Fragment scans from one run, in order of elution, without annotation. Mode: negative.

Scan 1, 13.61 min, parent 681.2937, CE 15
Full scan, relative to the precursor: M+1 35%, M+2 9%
78.9596; 14
285.1270; 31
355.1681; 13
385.1753; 14
447.1317; 49
505.3193; 13
653.2977; 200
654.3041; 111
655.3051; 31
681.2939; 1000

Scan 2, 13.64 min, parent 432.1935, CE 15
144.9051; 362
145.9065; 132
159.8921; 562
160.9006; 578
161.9017; 353
162.9159; 299
177.9033; 135
187.9250; 242
253.0730; 197
432.1931; 1000

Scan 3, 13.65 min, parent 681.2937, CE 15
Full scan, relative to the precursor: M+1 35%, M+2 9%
391.2332; 40
447.1313; 52
505.3202; 47
544.2191; 37
637.4207; 45
638.4164; 117
640.0237; 54
653.3016; 218
654.3066; 39
681.2896; 1000

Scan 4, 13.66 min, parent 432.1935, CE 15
144.9050; 258
159.8933; 485
160.8921; 128
160.9005; 499
161.9014; 167
161.9093; 134
162.9170; 122
187.9247; 241
413.1769; 128
432.1916; 1000

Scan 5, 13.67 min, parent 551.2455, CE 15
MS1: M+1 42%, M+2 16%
194.9961; 38
253.0721; 138
311.0587; 72
313.0746; 87
415.1205; 44
431.1522; 1000
432.1544; 430
433.1534; 128
535.2129; 104
536.2182; 63

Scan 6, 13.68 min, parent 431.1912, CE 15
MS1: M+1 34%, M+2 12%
144.9054; 223
159.8922; 282
160.9005; 262
162.9152; 136
187.9238; 159
253.0716; 96
311.0596; 84
313.0739; 88
413.1801; 82
431.1915; 1000

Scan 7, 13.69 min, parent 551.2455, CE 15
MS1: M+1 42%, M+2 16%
253.0717; 129
311.0581; 63
313.0736; 81
415.1185; 34
431.1520; 1000
432.1540; 443
433.1526; 188
434.1539; 36
535.2147; 112
536.2177; 60

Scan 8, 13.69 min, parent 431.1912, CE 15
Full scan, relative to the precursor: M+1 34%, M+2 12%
144.9053; 156
159.8929; 239
160.9002; 391
161.9082; 101
162.9157; 107
187.9246; 116
253.0717; 80
311.0575; 80
413.1796; 101
431.1912; 1000

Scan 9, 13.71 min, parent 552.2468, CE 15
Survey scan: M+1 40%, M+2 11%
253.0730; 112
254.0756; 97
311.0584; 71
313.0750; 124
431.1517; 1000
432.1543; 809
433.1522; 380
434.1546; 92
535.2147; 123
536.2154; 104

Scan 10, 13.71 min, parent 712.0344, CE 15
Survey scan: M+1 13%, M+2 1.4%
414.0158; 259
531.9800; 240
551.9874; 239
571.9961; 305
591.9949; 303
612.0039; 320
632.0095; 1000
652.0186; 430
672.0204; 646
712.0353; 474

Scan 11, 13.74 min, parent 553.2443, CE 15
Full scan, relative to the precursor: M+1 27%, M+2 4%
253.0710; 124
312.0597; 78
327.2332; 69
431.1532; 259
432.1542; 931
433.1516; 1000
434.1543; 186
509.3453; 129
536.2162; 135
537.2148; 104

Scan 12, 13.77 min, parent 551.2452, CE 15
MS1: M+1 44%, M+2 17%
194.9974; 51
253.0719; 104
297.0445; 69
311.0587; 80
313.0743; 73
431.1523; 1000
432.1533; 400
433.1511; 134
535.2130; 96
536.2153; 59

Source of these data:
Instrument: Waters SYNAPT G2-S
